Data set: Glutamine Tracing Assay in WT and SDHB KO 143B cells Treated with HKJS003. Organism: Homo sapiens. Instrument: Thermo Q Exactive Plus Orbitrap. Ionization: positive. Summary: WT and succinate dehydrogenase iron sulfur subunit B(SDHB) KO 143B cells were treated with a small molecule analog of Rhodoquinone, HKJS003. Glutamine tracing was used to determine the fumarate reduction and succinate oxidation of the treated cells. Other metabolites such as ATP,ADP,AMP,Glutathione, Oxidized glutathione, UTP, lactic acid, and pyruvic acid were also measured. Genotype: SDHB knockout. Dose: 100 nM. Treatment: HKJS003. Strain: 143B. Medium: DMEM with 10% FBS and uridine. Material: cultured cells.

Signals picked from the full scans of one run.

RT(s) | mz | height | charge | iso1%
86 | 118.082 | 3.9e4 | - | -
88 | 83.086 | 2.9e4 | - | -
88 | 100.040 | 2.8e4 | - | -
89 | 223.169 | 2.5e4 | - | -
91 | 105.045 | 8.8e4 | - | -
91 | 759.223 | 2.9e4 | - | -
91 | 200.128 | 2.5e4 | - | -
94 | 393.298 | 2.8e4 | - | -
95 | 115.070 | 2.6e4 | - | -
97 | 206.154 | 1.3e5 | - | -
97 | 232.170 | 2.9e4 | - | -
98 | 90.092 | 3.7e5 | - | -
98 | 91.055 | 9.3e4 | - | -
98 | 180.130 | 3.5e4 | - | -
98 | 94.046 | 3.2e4 | - | -
98 | 373.121 | 2.6e4 | - | -
98 | 188.130 | 2.6e4 | - | -
100 | 114.067 | 4.3e5 | - | -
100 | 319.055 | 2.8e4 | - | -
101 | 107.967 | 7.4e4 | - | -
101 | 251.201 | 3.2e4 | - | -
101 | 569.501 | 2.6e4 | - | -
103 | 237.196 | 2.2e5 | 1 | 20
103 | 130.165 | 7.2e4 | - | -
104 | 128.954 | 2.3e5 | - | -
104 | 91.055 | 8.5e4 | - | -
104 | 148.994 | 3.9e4 | - | -
105 | 127.123 | 2.9e4 | - | -
105 | 147.055 | 2.6e4 | - | -
107 | 130.155 | 5.8e4 | - | -
111 | 866.591 | 2.8e5 | 1 | 48
111 | 843.516 | 1.1e5 | 1 | 44
111 | 860.544 | 1.0e5 | - | -
111 | 797.531 | 8.1e4 | - | -
113 | 520.355 | 5.3e5 | 1 | 32
113 | 313.274 | 5.2e5 | 1 | 22
113 | 792.577 | 4.5e5 | 1 | 52
113 | 311.258 | 4.3e5 | 1 | 25
113 | 884.544 | 4.2e5 | 1 | 69
113 | 337.274 | 3.9e5 | 1 | 24
113 | 812.545 | 3.3e5 | 1 | 49
113 | 361.274 | 2.3e5 | - | -
113 | 814.560 | 2.2e5 | 1 | 56
113 | 387.290 | 2.2e5 | 1 | 32
113 | 764.545 | 1.8e5 | 1 | 40
113 | 821.533 | 1.7e5 | 1 | 46
113 | 363.290 | 1.4e5 | - | -
113 | 91.055 | 1.3e5 | - | -
113 | 325.274 | 1.1e5 | - | -
113 | 341.305 | 1.0e5 | - | -
113 | 862.558 | 8.5e4 | - | -
113 | 864.574 | 8.4e4 | 1 | 60
113 | 784.513 | 6.8e4 | - | -
113 | 389.305 | 6.6e4 | - | -
113 | 747.518 | 6.3e4 | - | -
113 | 817.581 | 5.1e4 | - | -
114 | 577.520 | 3.8e5 | 1 | 45
114 | 836.544 | 3.7e5 | 1 | 59
114 | 790.569 | 3.7e5 | 1 | 47
114 | 488.356 | 3.2e5 | 1 | 39
114 | 492.324 | 3.2e5 | 1 | 35
114 | 475.298 | 2.1e5 | 1 | 26
114 | 887.563 | 2.0e5 | 1 | 65
114 | 364.342 | 2.0e5 | - | -
114 | 810.529 | 1.9e5 | 1 | 49
114 | 285.243 | 1.1e5 | - | -
114 | 834.529 | 1.0e5 | - | -
114 | 537.525 | 9.1e4 | - | -
116 | 627.535 | 5.9e5 | 1 | 46
116 | 902.575 | 5.5e5 | 1 | 54
116 | 625.520 | 5.4e5 | 1 | 40
116 | 788.546 | 4.4e5 | 1 | 50
116 | 762.530 | 3.6e5 | 1 | 43
116 | 531.408 | 2.9e5 | - | -
116 | 603.536 | 2.8e5 | 1 | 43
116 | 460.294 | 2.2e5 | - | -
116 | 776.556 | 2.2e5 | 1 | 51
116 | 420.293 | 1.9e5 | - | -
116 | 84.507 | 1.9e5 | - | -
116 | 775.548 | 1.8e5 | - | -
116 | 336.311 | 1.6e5 | - | -
116 | 774.543 | 1.6e5 | - | -
116 | 599.504 | 1.6e5 | - | -
116 | 575.504 | 1.4e5 | - | -
116 | 532.440 | 1.4e5 | - | -
116 | 488.326 | 1.4e5 | - | -
116 | 876.559 | 1.3e5 | - | -
116 | 416.268 | 1.3e5 | - | -
116 | 605.551 | 1.2e5 | - | -
116 | 601.520 | 1.2e5 | - | -
116 | 319.284 | 1.1e5 | - | -
116 | 363.310 | 7.9e4 | - | -
116 | 182.191 | 5.2e4 | - | -
117 | 768.553 | 5.6e5 | 1 | 47
117 | 752.558 | 4.0e5 | 1 | 46
117 | 880.587 | 3.1e5 | 1 | 53
117 | 882.599 | 2.7e5 | 1 | 45
117 | 878.571 | 2.0e5 | 1 | 64
117 | 740.523 | 2.0e5 | 1 | 58
117 | 722.511 | 1.9e5 | 1 | 58
117 | 742.538 | 1.9e5 | - | -
117 | 424.363 | 1.8e5 | - | -
117 | 468.390 | 1.7e5 | - | -
117 | 380.337 | 1.6e5 | - | -
117 | 538.520 | 1.4e5 | - | -
117 | 504.320 | 1.4e5 | - | -
117 | 852.557 | 1.4e5 | - | -
117 | 760.513 | 1.3e5 | - | -
117 | 429.373 | 1.1e5 | - | -
117 | 536.504 | 1.1e5 | - | -
117 | 738.507 | 1.0e5 | - | -
117 | 690.508 | 9.3e4 | - | -
117 | 540.447 | 8.3e4 | - | -
117 | 73.717 | 8.1e4 | - | -
117 | 779.577 | 8.0e4 | - | -
117 | 738.541 | 6.2e4 | - | -
119 | 279.159 | 5.9e5 | 1 | 18
119 | 858.599 | 3.5e5 | 1 | 47
119 | 792.553 | 3.4e5 | 1 | 64
119 | 716.523 | 3.0e5 | 1 | 40
119 | 794.569 | 3.0e5 | - | -
119 | 84.620 | 2.7e5 | - | -
119 | 84.396 | 2.2e5 | - | -
119 | 167.034 | 2.2e5 | - | -
119 | 113.133 | 1.8e5 | - | -
119 | 81.506 | 1.8e5 | - | -
119 | 89.618 | 1.6e5 | - | -
119 | 554.176 | 1.6e5 | - | -
119 | 628.195 | 1.4e5 | 1 | 54
119 | 816.587 | 1.3e5 | - | -
119 | 820.583 | 1.2e5 | 1 | 66
119 | 702.214 | 1.1e5 | 3 | 98
119 | 352.230 | 1.0e5 | - | -
120 | 89.842 | 2.7e5 | - | -
120 | 798.597 | 2.1e5 | 1 | 53
120 | 82.956 | 2.1e5 | - | -
120 | 764.558 | 1.5e5 | - | -
120 | 828.553 | 1.4e5 | - | -
120 | 92.509 | 1.4e5 | - | -
120 | 818.569 | 1.3e5 | - | -
120 | 121.029 | 1.3e5 | - | -
120 | 244.191 | 1.2e5 | - | -
120 | 512.416 | 1.2e5 | - | -
120 | 371.101 | 1.2e5 | - | -
120 | 822.598 | 1.1e5 | - | -
120 | 92.733 | 8.4e4 | - | -
120 | 420.332 | 8.1e4 | - | -
120 | 338.342 | 8.0e4 | - | -
120 | 95.086 | 7.6e4 | - | -
120 | 703.215 | 6.0e4 | - | -
121 | 860.616 | 3.6e5 | 1 | 55
121 | 770.567 | 3.6e5 | 1 | 44
121 | 778.538 | 3.2e5 | 1 | 54
121 | 87.176 | 3.2e5 | - | -
121 | 775.603 | 3.2e5 | - | -
121 | 228.196 | 2.8e5 | - | -
121 | 776.581 | 2.8e5 | 1 | 58
121 | 79.841 | 2.6e5 | - | -
121 | 728.523 | 2.4e5 | 1 | 45
121 | 86.952 | 2.3e5 | - | -
121 | 85.398 | 2.2e5 | - | -
121 | 399.251 | 2.2e5 | - | -
121 | 408.369 | 2.0e5 | - | -
121 | 862.631 | 1.8e5 | 1 | 80
121 | 226.180 | 1.8e5 | - | -
121 | 88.289 | 1.7e5 | - | -
121 | 82.732 | 1.6e5 | - | -
121 | 87.287 | 1.4e5 | - | -
121 | 89.954 | 1.4e5 | - | -
121 | 369.352 | 1.3e5 | - | -
121 | 88.065 | 1.3e5 | - | -
121 | 90.066 | 1.3e5 | - | -
121 | 702.507 | 1.2e5 | - | -
121 | 824.579 | 1.1e5 | - | -
121 | 556.442 | 1.1e5 | - | -
121 | 87.063 | 1.1e5 | - | -
121 | 409.372 | 1.0e5 | - | -
121 | 452.395 | 9.7e4 | - | -
121 | 743.542 | 9.0e4 | - | -
121 | 431.385 | 9.0e4 | - | -
121 | 209.154 | 8.9e4 | - | -
121 | 84.061 | 8.5e4 | - | -
121 | 92.620 | 8.3e4 | - | -
121 | 85.622 | 8.3e4 | - | -
121 | 89.730 | 7.8e4 | - | -
121 | 496.421 | 7.7e4 | - | -
121 | 85.175 | 7.6e4 | - | -
123 | 87.511 | 4.3e5 | - | -
123 | 84.397 | 3.5e5 | - | -
123 | 81.506 | 3.1e5 | - | -
123 | 421.317 | 2.9e5 | - | -
123 | 391.342 | 2.3e5 | - | -
123 | 780.589 | 2.3e5 | 1 | 44
123 | 795.572 | 1.6e5 | - | -
123 | 692.523 | 1.5e5 | 1 | 62
123 | 662.512 | 1.3e5 | - | -
123 | 81.171 | 1.3e5 | - | -
123 | 682.520 | 1.2e5 | - | -
123 | 79.953 | 1.2e5 | - | -
123 | 848.651 | 1.1e5 | - | -
123 | 826.594 | 1.0e5 | - | -
123 | 407.279 | 9.7e4 | - | -
123 | 78.280 | 9.6e4 | - | -
123 | 85.846 | 9.2e4 | - | -
123 | 85.842 | 8.8e4 | - | -
123 | 82.843 | 7.9e4 | - | -
123 | 817.591 | 7.8e4 | - | -
123 | 109.102 | 7.0e4 | - | -
123 | 86.728 | 6.6e4 | - | -
124 | 710.549 | 3.7e5 | 1 | 35
124 | 800.616 | 3.7e5 | 1 | 62
124 | 720.552 | 3.4e5 | 1 | 51
124 | 664.528 | 1.9e5 | 1 | 53
124 | 81.393 | 1.8e5 | - | -
124 | 84.284 | 1.7e5 | - | -
124 | 800.578 | 1.1e5 | - | -
124 | 308.280 | 1.0e5 | - | -
124 | 436.400 | 9.5e4 | - | -
124 | 724.598 | 9.4e4 | - | -
124 | 87.622 | 9.0e4 | - | -
124 | 212.118 | 8.8e4 | - | -
124 | 714.541 | 7.7e4 | - | -
124 | 90.178 | 7.3e4 | - | -
124 | 88.401 | 6.9e4 | - | -
126 | 790.618 | 6.0e5 | - | -
126 | 740.584 | 5.4e5 | 1 | 41
126 | 84.621 | 4.9e5 | - | -
126 | 79.841 | 2.8e5 | - | -
126 | 824.651 | 2.8e5 | 1 | 41
126 | 387.180 | 2.5e5 | - | -
126 | 712.557 | 2.5e5 | 1 | 38
126 | 171.138 | 2.5e5 | - | -
126 | 243.183 | 1.9e5 | - | -
126 | 246.152 | 1.6e5 | - | -
126 | 277.201 | 1.4e5 | - | -
126 | 714.566 | 1.3e5 | - | -
126 | 404.207 | 1.3e5 | - | -
126 | 78.504 | 1.2e5 | - | -
126 | 291.253 | 1.2e5 | - | -
126 | 294.227 | 1.1e5 | - | -
126 | 82.952 | 1.1e5 | - | -
126 | 87.510 | 8.8e4 | - | -
126 | 728.559 | 8.3e4 | - | -
126 | 354.091 | 8.2e4 | - | -
126 | 88.513 | 7.7e4 | - | -
127 | 816.643 | 1.9e5 | - | -
127 | 159.065 | 1.6e5 | - | -
127 | 82.732 | 1.6e5 | - | -
127 | 759.605 | 1.6e5 | - | -
127 | 98.985 | 1.6e5 | - | -
127 | 286.274 | 1.0e5 | - | -
127 | 432.238 | 9.2e4 | - | -
127 | 81.618 | 8.8e4 | - | -
127 | 530.288 | 7.6e4 | - | -
127 | 676.455 | 7.2e4 | - | -
127 | 190.144 | 6.5e4 | - | -
129 | 798.634 | 4.6e5 | - | -
129 | 345.275 | 2.8e5 | - | -
129 | 792.621 | 2.0e5 | - | -
129 | 87.398 | 1.9e5 | - | -
129 | 84.732 | 1.6e5 | - | -
129 | 140.011 | 1.2e5 | - | -
129 | 634.481 | 1.1e5 | - | -
129 | 776.610 | 1.1e5 | - | -
129 | 749.582 | 1.1e5 | - | -
129 | 688.526 | 8.0e4 | - | -
129 | 723.596 | 7.2e4 | - | -
130 | 684.203 | 4.5e5 | 1 | 69
130 | 82.956 | 3.6e5 | - | -
130 | 183.078 | 3.0e5 | - | -
130 | 550.351 | 2.6e5 | - | -
130 | 367.132 | 2.6e5 | - | -
130 | 524.299 | 2.2e5 | - | -
130 | 791.622 | 1.9e5 | - | -
130 | 125.000 | 1.9e5 | - | -
130 | 78.175 | 1.7e5 | - | -
130 | 316.321 | 1.5e5 | - | -
130 | 572.335 | 1.1e5 | - | -
130 | 840.643 | 1.1e5 | - | -
130 | 526.314 | 1.1e5 | - | -
130 | 752.625 | 1.0e5 | - | -
130 | 636.496 | 9.1e4 | - | -
130 | 751.623 | 8.0e4 | - | -
130 | 289.293 | 7.0e4 | - | -
131 | 272.132 | 4.3e5 | - | -
131 | 767.608 | 3.5e5 | - | -
131 | 689.560 | 2.6e5 | - | -
131 | 269.165 | 1.8e5 | - | -
131 | 83.067 | 1.5e5 | - | -
131 | 729.591 | 1.2e5 | - | -
131 | 707.590 | 1.2e5 | - | -
131 | 536.408 | 1.0e5 | - | -
131 | 687.202 | 1.0e5 | - | -
131 | 522.321 | 9.6e4 | - | -
131 | 583.325 | 8.4e4 | - | -
131 | 78.286 | 7.1e4 | - | -
131 | 673.528 | 5.3e4 | - | -
133 | 428.374 | 3.2e5 | - | -
133 | 570.356 | 2.2e5 | - | -
133 | 438.298 | 2.1e5 | - | -
133 | 568.340 | 2.0e5 | - | -
133 | 494.361 | 1.6e5 | - | -
133 | 601.335 | 1.2e5 | - | -
133 | 754.633 | 1.1e5 | - | -
133 | 502.293 | 1.1e5 | - | -
133 | 817.646 | 9.3e4 | - | -
133 | 464.387 | 8.1e4 | - | -
133 | 279.093 | 7.2e4 | - | -
133 | 850.667 | 6.7e4 | - | -
134 | 436.355 | 6.0e5 | 1 | 29
134 | 721.592 | 4.3e5 | 1 | 47
134 | 288.290 | 4.1e5 | - | -
134 | 506.360 | 3.4e5 | 1 | 35
134 | 760.615 | 3.2e5 | 1 | 45
134 | 480.309 | 2.8e5 | - | -
134 | 550.387 | 2.6e5 | 1 | 27
134 | 758.222 | 2.4e5 | - | -
134 | 799.639 | 2.0e5 | 1 | 61
134 | 87.623 | 8.3e4 | - | -
134 | 425.374 | 8.1e4 | - | -
134 | 826.663 | 5.5e4 | - | -
136 | 544.340 | 4.3e5 | 1 | 33
136 | 307.111 | 3.0e5 | - | -
136 | 189.069 | 2.7e5 | - | -
136 | 546.356 | 2.6e5 | - | -
136 | 373.062 | 2.2e5 | - | -
136 | 251.185 | 1.7e5 | - | -
136 | 432.324 | 1.4e5 | - | -
136 | 204.105 | 1.2e5 | - | -
136 | 709.595 | 1.1e5 | - | -
136 | 221.154 | 1.0e5 | - | -
136 | 571.261 | 8.6e4 | - | -
136 | 97.065 | 8.4e4 | - | -
136 | 153.102 | 7.5e4 | - | -
136 | 536.372 | 7.4e4 | - | -
137 | 520.340 | 4.4e5 | 1 | 21
137 | 466.329 | 3.1e5 | 1 | 25
137 | 510.357 | 3.0e5 | - | -
137 | 399.358 | 2.7e5 | - | -
137 | 500.354 | 2.6e5 | 1 | 27
137 | 686.202 | 2.5e5 | - | -
137 | 750.618 | 2.1e5 | - | -
137 | 398.327 | 2.1e5 | - | -
137 | 508.341 | 2.0e5 | - | -
137 | 502.360 | 1.7e5 | - | -
137 | 811.666 | 1.7e5 | 1 | 49
137 | 422.339 | 1.6e5 | - | -
137 | 258.279 | 1.4e5 | - | -
137 | 123.081 | 1.3e5 | - | -
137 | 142.032 | 1.1e5 | - | -
137 | 411.358 | 8.2e4 | - | -
137 | 717.591 | 6.5e4 | - | -
139 | 408.324 | 3.8e5 | 1 | 20
139 | 372.310 | 2.4e5 | - | -
139 | 493.377 | 2.0e5 | - | -
139 | 759.223 | 1.7e5 | 1 | 69
139 | 504.367 | 1.2e5 | - | -
139 | 486.374 | 1.1e5 | - | -
139 | 518.322 | 9.4e4 | - | -
139 | 834.240 | 8.1e4 | - | -
139 | 386.326 | 7.7e4 | - | -
140 | 274.274 | 4.1e5 | - | -
140 | 104.107 | 3.8e5 | - | -
140 | 491.361 | 2.2e5 | - | -
140 | 731.606 | 1.2e5 | - | -
140 | 353.048 | 1.2e5 | - | -
140 | 488.381 | 1.1e5 | - | -
140 | 564.360 | 7.7e4 | - | -
140 | 109.102 | 6.6e4 | - | -
141 | 468.309 | 3.9e5 | 1 | 30
141 | 230.248 | 2.8e5 | - | -
141 | 120.081 | 2.2e5 | - | -
141 | 476.307 | 1.4e5 | - | -
141 | 452.314 | 6.5e4 | - | -
141 | 87.624 | 5.6e4 | - | -
143 | 298.274 | 4.7e5 | 1 | 20
143 | 226.180 | 4.1e5 | 1 | 19
143 | 244.191 | 3.1e5 | - | -
143 | 280.264 | 1.9e5 | - | -
143 | 268.263 | 1.4e5 | - | -
143 | 520.509 | 1.1e5 | - | -
143 | 287.081 | 8.6e4 | - | -
143 | 424.363 | 5.6e4 | - | -
144 | 240.232 | 3.6e5 | - | -
144 | 432.280 | 2.3e5 | - | -
144 | 190.050 | 2.2e5 | - | -
144 | 286.274 | 1.3e5 | - | -
144 | 832.240 | 1.2e5 | 1 | 72
144 | 99.092 | 7.8e4 | - | -
144 | 275.277 | 7.5e4 | - | -
144 | 802.666 | 6.7e4 | - | -
144 | 420.332 | 6.1e4 | - | -
144 | 114.111 | 5.4e4 | - | -
146 | 388.254 | 2.9e5 | - | -
146 | 272.258 | 2.1e5 | - | -
146 | 156.138 | 1.7e5 | - | -
146 | 246.243 | 1.7e5 | - | -
146 | 164.074 | 1.1e5 | - | -
146 | 265.112 | 1.1e5 | - | -
146 | 785.651 | 9.4e4 | - | -
